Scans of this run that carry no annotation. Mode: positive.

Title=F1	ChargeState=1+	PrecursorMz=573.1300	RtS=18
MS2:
158.9965 / 59
170.9965 / 57
173.0118 / 48
185.0125 / 63
191.0224 / 51
194.9964 / 59
201.0072 / 81
203.0219 / 55
219.0178 / 49
233.0332 / 49
249.0276 / 71
275.0431 / 47
291.0383 / 108
293.0538 / 173
309.0486 / 124
311.0642 / 135
365.0837 / 174
373.0732 / 66
446.1100 / 79
455.1070 / 83
527.1283 / 1000
528.1316 / 216

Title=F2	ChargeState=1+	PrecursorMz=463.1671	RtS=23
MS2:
84.0809 / 13
85.0286 / 19
86.0965 / 16
121.0648 / 166
127.0389 / 45
129.0547 / 14
132.1020 / 10
136.0616 / 12
136.0757 / 12
137.0458 / 1000
138.0500 / 43
138.0912 / 105
165.0546 / 16
182.0812 / 23
218.0443 / 11
219.0514 / 11
227.0496 / 11
264.0675 / 92
299.0697 / 23
300.0775 / 10

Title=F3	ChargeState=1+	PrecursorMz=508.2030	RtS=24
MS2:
69.0338 / 39
81.0336 / 20
85.0285 / 44
97.0284 / 15
99.0439 / 16
109.0284 / 17
119.0492 / 40
123.0439 / 72
127.0389 / 96
128.0422 / 28
129.0545 / 39
136.0756 / 461
137.0791 / 38
145.0495 / 15
147.0441 / 58
147.0649 / 24
165.0547 / 603
166.0580 / 58
182.0811 / 1000
183.0851 / 136
199.0597 / 16
264.0675 / 41

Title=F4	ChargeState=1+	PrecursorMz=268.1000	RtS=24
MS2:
55.0547 / 19
84.0809 / 21
86.0965 / 21
101.0597 / 38
110.0713 / 83
117.0546 / 21
122.0712 / 26
132.1019 / 18
136.0617 / 1000
137.0458 / 108
137.0660 / 48
139.0500 / 24
150.0550 / 47
152.0567 / 458
153.0609 / 23
164.0706 / 105
165.0744 / 17
167.0814 / 18
208.0604 / 356
209.0638 / 56
225.1235 / 113
268.1036 / 92

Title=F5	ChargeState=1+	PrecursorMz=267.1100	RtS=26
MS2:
55.0547 / 66
72.0811 / 22
83.0492 / 33
84.0808 / 33
86.0601 / 31
86.0965 / 30
101.0597 / 145
117.0546 / 50
121.0760 / 25
123.0916 / 39
136.0617 / 289
149.0710 / 57
150.0551 / 82
150.0773 / 70
152.0566 / 1000
164.0706 / 185
165.0742 / 21
167.0815 / 78
208.0604 / 634
209.0638 / 74
223.1441 / 76
267.1082 / 359

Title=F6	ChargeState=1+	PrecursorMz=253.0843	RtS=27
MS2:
84.0809 / 30
87.0441 / 48
101.0597 / 28
117.0546 / 48
118.0651 / 88
120.0808 / 33
136.0618 / 405
137.0457 / 1000
138.0498 / 53
144.0443 / 40
150.0913 / 26
161.0709 / 151
165.0546 / 29
167.0813 / 29
172.0392 / 103
182.0811 / 53
193.0608 / 27
195.1126 / 29
207.0764 / 152
208.0606 / 92
209.1279 / 62
253.0819 / 464

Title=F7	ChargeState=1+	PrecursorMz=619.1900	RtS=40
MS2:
85.0284 / 205
86.0964 / 53
99.0439 / 100
111.0443 / 52
127.0387 / 90
145.0493 / 63
185.7874 / 53
362.7189 / 56
385.1118 / 65
506.6017 / 58
619.1852 / 1000

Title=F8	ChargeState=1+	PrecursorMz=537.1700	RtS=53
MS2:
70.0655 / 67
91.0573 / 116
130.0859 / 62
134.0432 / 57
140.0682 / 1000
149.0445 / 83
151.0394 / 59
167.0552 / 237
184.1020 / 63
238.8239 / 64
299.0620 / 643
300.0619 / 251
301.0590 / 95
329.1017 / 65
371.7720 / 64
447.3516 / 70
514.2249 / 70
537.1779 / 702

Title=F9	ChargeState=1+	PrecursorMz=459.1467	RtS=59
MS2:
70.0654 / 20
72.0810 / 25
84.0807 / 8
86.0964 / 16
129.1020 / 7
130.0864 / 6
140.0679 / 7
147.1128 / 18
459.1469 / 1000

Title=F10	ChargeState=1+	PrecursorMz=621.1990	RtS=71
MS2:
186.8423 / 70
204.2305 / 77
230.0313 / 71
621.1995 / 1000

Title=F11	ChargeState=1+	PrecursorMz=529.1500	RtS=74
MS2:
70.0652 / 174
134.0012 / 48
269.0501 / 54
326.6911 / 53
529.1519 / 1000

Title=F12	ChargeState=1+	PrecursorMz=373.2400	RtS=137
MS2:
70.0654 / 39
72.0810 / 34
84.0445 / 33
84.0809 / 31
86.0965 / 1000
87.0999 / 30
102.0550 / 32
126.0914 / 35
131.1180 / 27
132.1019 / 121
143.1179 / 99
157.1337 / 499
158.1372 / 40
185.1285 / 183
189.1234 / 127
197.1284 / 88
215.1392 / 207
225.1236 / 24
231.0539 / 26
242.1498 / 66
243.1337 / 276
328.1578 / 55

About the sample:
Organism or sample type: Rattus norvegicus
MS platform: Q Exactive
Preparation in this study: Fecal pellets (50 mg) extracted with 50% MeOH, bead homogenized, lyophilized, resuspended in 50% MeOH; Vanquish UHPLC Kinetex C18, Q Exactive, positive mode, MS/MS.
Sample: material: feces
Project: ONR RatStudy
MassIVE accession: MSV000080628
